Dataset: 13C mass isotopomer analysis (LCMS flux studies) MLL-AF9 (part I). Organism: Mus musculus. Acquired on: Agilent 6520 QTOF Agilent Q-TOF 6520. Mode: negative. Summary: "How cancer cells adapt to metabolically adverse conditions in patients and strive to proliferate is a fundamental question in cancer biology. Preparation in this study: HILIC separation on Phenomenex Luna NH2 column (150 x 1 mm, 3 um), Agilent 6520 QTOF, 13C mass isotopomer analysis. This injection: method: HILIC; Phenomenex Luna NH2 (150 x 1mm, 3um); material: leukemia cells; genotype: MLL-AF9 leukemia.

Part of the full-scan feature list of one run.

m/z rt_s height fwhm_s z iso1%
805.984 58 7.9e3 8 1 18
818.627 89 1.3e4 55 1 47
750.544 90 2.6e4 31 1 49
700.528 90 1.5e4 34 1 52
449.173 91 1.1e4 5 1 26
274.051 94 6.6e3 9 - -
345.088 95 9.5e3 7 1 24
247.040 96 2.0e4 9 1 15
208.934 97 1.3e4 10 1 13
232.924 98 2.1e4 8 - -
258.921 98 1.6e4 9 - -
172.957 98 1.5e4 10 - -
154.946 98 7.5e3 9 - -
286.911 98 6.8e3 9 - -
217.002 99 1.2e4 11 1 9
616.234 99 7.4e3 14 - -
539.252 103 2.2e4 6 1 36
497.252 104 6.4e3 11 1 41
672.269 106 6.4e3 17 - -
423.141 108 7.3e3 24 - -
465.166 109 7.1e3 14 - -
449.172 110 2.6e4 23 1 28
671.266 110 1.7e4 15 - -
474.221 110 1.2e4 15 1 24
446.191 110 8.2e3 17 1 28
239.059 110 6.9e3 35 - -
421.142 111 2.0e4 25 - -
415.304 111 1.7e4 17 1 27
695.311 111 1.4e4 13 1 43
673.265 111 7.5e3 15 1 34
205.158 112 1.3e4 14 1 15
413.283 112 1.1e4 13 1 30
389.290 113 4.2e5 17 1 22
473.217 113 3.9e4 15 - -
445.186 113 2.8e4 16 - -
431.302 113 2.2e4 13 1 28
407.256 113 1.8e4 16 1 27
409.267 113 1.6e4 20 1 25
437.289 113 6.6e3 15 1 34
283.263 114 2.0e5 19 1 20
742.539 114 7.0e4 15 1 46
255.232 114 3.2e4 17 1 19
433.315 114 1.2e4 15 1 27
165.039 114 6.8e3 22 1 18
750.544 116 8.3e4 14 1 47
700.528 116 4.2e4 15 1 42
726.544 116 1.1e4 14 1 48
728.558 117 1.6e4 15 1 45
564.344 117 1.1e4 12 1 44
702.550 117 6.5e3 10 - -
830.625 118 9.6e3 13 1 54
59.014 119 5.3e5 21 1 2
417.321 120 4.1e6 21 1 24
445.353 120 5.2e4 11 1 25
704.614 120 1.6e4 15 - -
680.573 121 8.2e4 19 1 49
611.363 121 1.8e4 16 - -
806.588 121 1.5e4 21 1 49
703.555 121 1.1e4 6 - -
654.545 121 1.0e4 9 - -
551.344 121 9.7e3 10 1 50
715.608 121 8.0e3 22 - -
675.522 121 7.8e3 8 - -
808.610 121 7.5e3 8 - -
426.355 121 7.3e3 10 1 32
644.596 121 7.3e3 25 1 45
625.506 121 7.2e3 9 - -
601.463 122 1.7e4 7 - -
848.650 122 7.8e3 16 - -
849.662 122 7.2e3 24 1 56
403.306 123 4.0e4 27 1 30
822.590 123 7.3e3 18 1 55
365.245 124 1.3e5 30 1 21
844.643 124 2.2e4 30 1 73
706.628 124 7.9e3 18 1 52
223.027 124 7.4e3 35 - -
641.573 124 6.8e3 22 - -
694.665 124 6.3e3 26 1 48
631.505 125 3.1e4 14 - -
819.632 125 1.4e4 21 - -
666.600 125 1.1e4 8 - -
834.623 125 1.0e4 30 - -
612.364 125 8.7e3 16 1 57
402.314 125 7.9e3 16 - -
629.487 126 5.6e4 12 - -
604.527 126 3.2e4 10 1 38
632.518 126 1.2e4 10 - -
633.512 126 8.8e3 15 1 36
848.663 126 7.5e3 14 - -
867.190 126 7.1e3 11 1 86
393.277 127 4.0e6 17 1 22
602.528 127 7.2e4 15 - -
491.345 127 1.4e4 11 1 40
820.628 127 1.4e4 10 1 51
627.479 128 6.2e4 10 1 42
818.630 128 2.6e4 20 - -
527.318 128 1.4e4 12 1 42
653.496 129 3.0e4 8 - -
733.577 130 9.8e3 18 - -
421.309 131 7.9e4 18 1 26
663.535 131 2.3e4 16 - -
587.321 131 1.8e4 16 1 49
664.562 131 1.2e4 16 - -
665.544 131 9.3e3 12 - -
473.385 133 1.6e4 13 1 32
689.559 133 9.1e3 8 - -
737.340 133 6.5e3 17 1 62
660.547 134 3.7e4 16 - -
662.539 134 1.4e4 7 - -
632.546 134 1.0e4 8 - -
449.341 135 1.0e5 9 1 28
687.596 135 1.5e4 21 1 62
996.016 135 7.7e3 21 1 22
682.592 136 1.0e5 16 1 51
659.543 136 8.5e4 15 1 42
684.600 136 8.2e4 20 1 43
677.551 136 6.6e4 16 1 57
635.482 136 2.5e4 7 1 44
955.975 136 2.3e4 18 1 19
642.592 136 1.6e4 20 1 46
673.616 136 6.4e3 11 - -
441.133 137 2.8e5 7 1 31
656.569 137 6.0e4 14 - -
670.623 137 4.7e4 17 1 44
668.610 137 4.1e4 17 1 49
658.575 137 3.0e4 14 - -
635.211 137 2.4e4 9 1 47
321.076 137 2.2e4 8 1 23
233.154 137 2.2e4 5 1 17
515.153 137 1.2e4 9 1 39
666.592 137 1.2e4 13 1 51
395.095 137 1.1e4 5 - -
701.592 137 1.1e4 6 - -
405.156 138 6.8e4 8 1 31
285.099 138 1.9e4 9 1 26
425.305 138 1.4e4 22 1 30
501.101 138 1.3e4 5 1 40
599.233 138 1.2e4 10 1 52
469.312 138 7.0e3 36 - -
479.175 138 6.4e3 7 1 35
519.111 139 3.8e4 5 1 35
271.101 139 1.6e4 6 - -
465.298 139 9.1e3 8 - -
525.144 139 9.0e3 5 1 42
692.649 139 7.0e3 26 - -
556.322 140 9.6e4 6 1 29
506.323 140 1.9e4 6 1 30
235.180 140 1.5e4 4 - -
502.270 140 1.4e4 6 - -
271.152 140 9.3e3 7 - -
514.306 140 8.2e3 6 - -
604.324 140 7.4e3 6 1 35
504.287 140 7.4e3 7 - -
579.337 140 7.4e3 4 - -
572.320 140 6.1e3 4 - -
530.303 141 3.7e5 7 1 28
554.345 141 3.4e5 5 1 28
582.376 141 1.7e5 6 1 31
480.310 141 9.7e4 6 1 26
580.359 141 6.4e4 4 1 33
542.341 141 4.5e4 8 1 31
566.380 141 3.5e4 6 1 35
255.232 141 2.3e4 9 1 18
1053.664 141 1.6e4 5 1 53
526.317 141 1.4e4 5 - -
1025.636 141 1.4e4 4 1 54
552.330 141 1.4e4 5 - -
492.344 141 1.3e4 6 1 29
1051.654 141 6.9e3 4 1 57
558.332 142 2.1e5 8 1 27
508.339 142 4.7e4 7 1 28
1011.655 142 1.0e4 6 1 54
564.357 142 8.2e3 7 - -
585.387 142 8.2e3 6 - -
680.449 142 8.0e3 7 - -
516.322 143 1.7e5 7 1 27
466.329 143 4.9e4 7 - -
388.154 143 1.6e4 8 1 27
568.394 144 2.2e4 5 - -
656.406 144 1.3e4 10 1 44
332.058 144 1.3e4 7 1 19
544.350 145 4.8e4 6 1 28
494.360 145 1.1e4 5 1 28
588.375 146 8.4e3 9 1 35
277.059 146 6.7e3 9 1 16
590.362 147 1.3e4 7 1 33
742.539 148 2.5e4 27 1 49
818.626 148 1.8e4 22 1 51
390.169 148 6.8e3 7 1 30
842.627 149 1.5e4 80 - -
844.635 149 1.3e4 21 1 63
752.551 149 7.2e3 96 1 31
806.584 149 6.7e3 25 1 47
700.528 151 2.2e4 73 1 50
111.019 151 8.8e3 15 1 12
750.544 152 4.6e4 79 1 48
843.631 152 8.2e3 19 - -
421.226 153 3.9e4 7 1 23
653.300 153 7.7e3 7 1 37
421.306 154 1.9e4 14 1 27
321.209 155 9.9e3 7 1 20
770.478 155 9.7e3 15 1 47
445.352 155 6.4e3 14 1 32
248.972 156 3.7e4 43 - -
307.194 156 1.4e4 6 1 17
337.204 156 8.2e3 7 1 20
381.232 156 6.5e3 5 - -
293.179 158 5.9e4 6 1 16
865.505 159 2.2e5 8 1 55
279.163 160 1.4e4 8 1 16
309.173 160 1.1e4 4 - -
353.204 160 8.4e3 8 - -
684.438 160 6.5e3 18 1 41
465.304 161 4.5e4 8 1 32
265.147 163 1.3e5 7 1 14
339.199 163 9.2e4 8 1 20
841.503 163 3.4e4 9 1 54
429.079 163 1.9e4 7 1 27
325.183 166 1.4e5 8 1 20
791.487 166 3.4e4 10 1 51
817.503 167 1.3e5 9 1 51
524.277 167 8.1e3 9 1 36
843.517 168 1.4e4 14 1 52
183.011 168 9.6e3 12 1 16
311.168 169 1.5e5 8 1 19
500.277 169 4.4e4 8 1 29
460.283 170 2.2e4 9 1 27
488.314 170 1.2e4 9 1 31
555.238 170 7.4e3 9 1 42
462.298 171 8.3e4 9 1 26
843.628 171 6.8e3 63 - -
767.490 171 6.3e3 12 - -
476.277 172 3.4e4 10 1 27
243.061 172 2.3e4 26 1 23
282.043 172 8.5e3 26 - -
436.283 173 3.1e5 10 1 24
478.293 173 6.0e4 10 1 26
297.152 173 4.7e4 8 1 18
869.532 173 1.5e4 12 1 55
494.243 173 8.1e3 11 1 29
279.038 174 5.4e4 28 1 23
717.470 174 7.3e3 10 1 43
283.048 174 6.5e3 27 - -
604.461 174 6.5e3 11 1 43
196.037 174 6.1e3 12 - -
743.495 175 1.6e4 11 1 49
917.600 175 1.1e4 9 1 51
538.266 175 1.0e4 15 1 29
450.285 176 9.1e3 7 - -
480.309 177 4.1e5 11 1 24
464.313 177 1.5e5 13 1 26
452.277 177 1.4e5 11 1 24
769.502 177 5.4e4 13 1 48
961.626 177 7.8e3 9 1 53
933.594 177 6.6e3 8 1 44
945.630 177 6.2e3 9 1 53
793.502 178 6.7e4 18 1 49
438.296 180 4.8e4 13 1 23
209.084 180 1.6e4 10 1 9
819.518 181 1.7e5 14 1 49
466.326 183 3.2e4 16 1 28
821.529 184 2.9e4 23 - -
845.535 184 9.9e3 16 1 55
327.233 185 2.1e4 12 1 30
331.263 186 7.8e3 11 1 27
370.277 186 7.2e3 12 1 37
329.250 187 9.9e3 12 1 25
795.516 189 3.1e4 23 1 51
307.263 190 2.4e4 12 1 21
303.232 191 6.1e4 12 1 23
399.308 191 1.1e4 12 1 35
305.246 191 1.0e4 12 1 23
207.138 191 8.9e3 12 1 16
309.278 191 7.5e3 12 1 28
492.343 191 7.1e3 19 - -
407.350 191 6.4e3 14 1 30
363.325 192 2.2e4 11 1 34
401.322 192 1.1e4 22 - -
299.258 192 9.4e3 14 1 28
719.486 193 1.5e4 17 1 42
283.264 194 7.5e5 12 1 18
281.247 194 1.4e5 12 1 19
373.295 194 6.6e4 15 1 34
379.250 194 7.4e3 14 1 25
311.294 195 1.2e4 13 1 25
279.232 196 6.6e4 13 1 22
745.502 196 4.4e4 19 1 45
269.247 196 1.3e4 13 1 19
771.518 198 8.4e4 19 1 47
255.232 199 5.4e5 14 1 16
253.216 200 2.3e4 14 1 19
365.341 203 2.2e4 18 1 28
797.534 203 1.2e4 32 1 64
278.054 203 8.2e3 33 - -
796.538 203 7.2e3 18 - -
256.058 203 6.5e3 41 - -
241.216 204 1.4e4 15 1 20
555.271 206 1.4e4 16 1 34
449.339 207 2.0e4 32 1 28
227.200 208 3.3e4 16 1 17
511.302 208 2.0e4 16 1 33
353.048 208 6.6e3 13 1 17
509.287 209 1.9e4 16 1 27
736.511 210 7.1e3 41 1 53
339.326 211 7.0e3 21 1 27
507.272 213 1.2e4 16 1 31
822.554 214 1.6e4 49 1 68
712.470 214 1.4e4 25 - -
714.473 214 6.7e3 26 - -
213.185 216 6.3e3 20 1 18
483.272 217 1.8e4 17 1 27
726.543 217 1.1e4 197 1 56
219.036 218 9.8e3 48 - -
217.038 221 2.8e4 50 - -
738.487 222 1.7e4 27 1 42
199.169 222 7.6e3 20 1 19
719.486 223 1.2e4 20 1 50
243.159 224 8.2e3 19 - -
740.488 225 7.4e3 28 - -
721.499 226 9.1e3 28 1 46
764.504 231 1.2e4 37 1 48
748.520 232 1.1e4 36 - -
130.087 233 1.4e5 36 1 8
773.533 234 3.4e4 40 1 49
293.175 241 1.9e4 21 - -
171.138 241 9.4e3 28 1 14
367.357 249 1.3e4 31 - -
600.233 253 8.2e3 71 1 49
157.122 254 3.2e4 27 1 10
405.155 256 5.6e4 65 1 33
285.098 257 1.1e4 73 - -
599.231 258 1.6e4 68 - -
525.142 259 1.1e4 57 1 43
479.173 259 6.3e3 68 - -
271.100 261 8.1e3 65 - -
465.162 263 3.0e4 52 - -
805.984 263 2.7e4 4 - -
996.009 263 1.8e4 4 1 22
192.048 269 8.5e4 29 1 13
333.090 270 7.0e4 29 1 21
289.100 270 1.8e4 29 1 26
369.067 270 6.1e3 27 1 23
466.161 272 1.1e4 60 - -
143.107 272 6.7e3 36 - -
164.070 282 4.5e4 25 1 12
116.071 287 1.3e4 39 - -
619.288 294 1.3e4 35 1 37
203.082 298 1.2e4 22 - -
597.303 298 1.1e4 39 1 39
883.535 300 4.9e4 38 1 54
857.519 302 7.6e4 36 1 51
747.518 305 8.0e4 45 1 45
148.043 306 7.6e3 29 - -
807.503 308 1.7e4 37 1 47
571.288 308 1.0e4 47 - -
859.532 310 3.5e4 47 - -
599.319 311 6.6e4 35 1 31
721.502 311 8.5e3 56 - -
833.518 314 4.8e4 39 1 50
860.538 314 1.7e4 45 - -
169.007 314 6.8e3 31 - -
264.057 314 6.2e3 29 - -
125.017 315 1.5e4 29 - -
228.080 319 1.0e4 29 1 14
620.482 320 7.6e3 43 - -
773.534 321 3.3e4 46 1 50
735.537 322 2.8e4 82 - -
687.545 325 9.1e3 57 1 48
737.537 326 9.0e4 62 1 46
761.579 326 2.5e4 56 - -
869.555 326 1.8e4 44 1 49
775.546 326 1.4e4 63 - -
734.534 327 6.0e4 80 - -
763.588 327 7.0e3 68 - -
135.030 328 8.7e4 30 - -
843.542 328 1.1e4 65 - -
215.032 328 7.9e3 53 - -
762.580 330 1.2e4 59 - -
739.541 331 4.5e4 65 - -
136.033 331 7.6e3 26 - -
776.548 333 7.6e3 70 1 42
596.479 335 1.4e4 46 1 42
805.985 338 1.3e4 4 1 17
114.055 339 2.6e4 41 - -
740.530 342 2.5e4 75 - -
659.539 346 6.1e3 61 1 47
741.537 347 1.2e4 79 - -
715.434 347 1.2e4 46 1 50
742.533 357 9.2e3 119 - -
909.550 358 1.0e4 43 1 55
208.064 360 7.6e3 25 - -
764.555 362 6.4e3 75 - -
766.517 365 4.9e4 62 - -
736.538 365 3.7e4 93 - -
768.517 365 2.2e4 64 - -
767.520 368 2.3e4 61 - -
769.520 368 9.0e3 63 - -
840.556 368 7.1e3 119 - -
790.560 372 1.7e4 72 1 49
805.984 385 8.2e3 9 - -
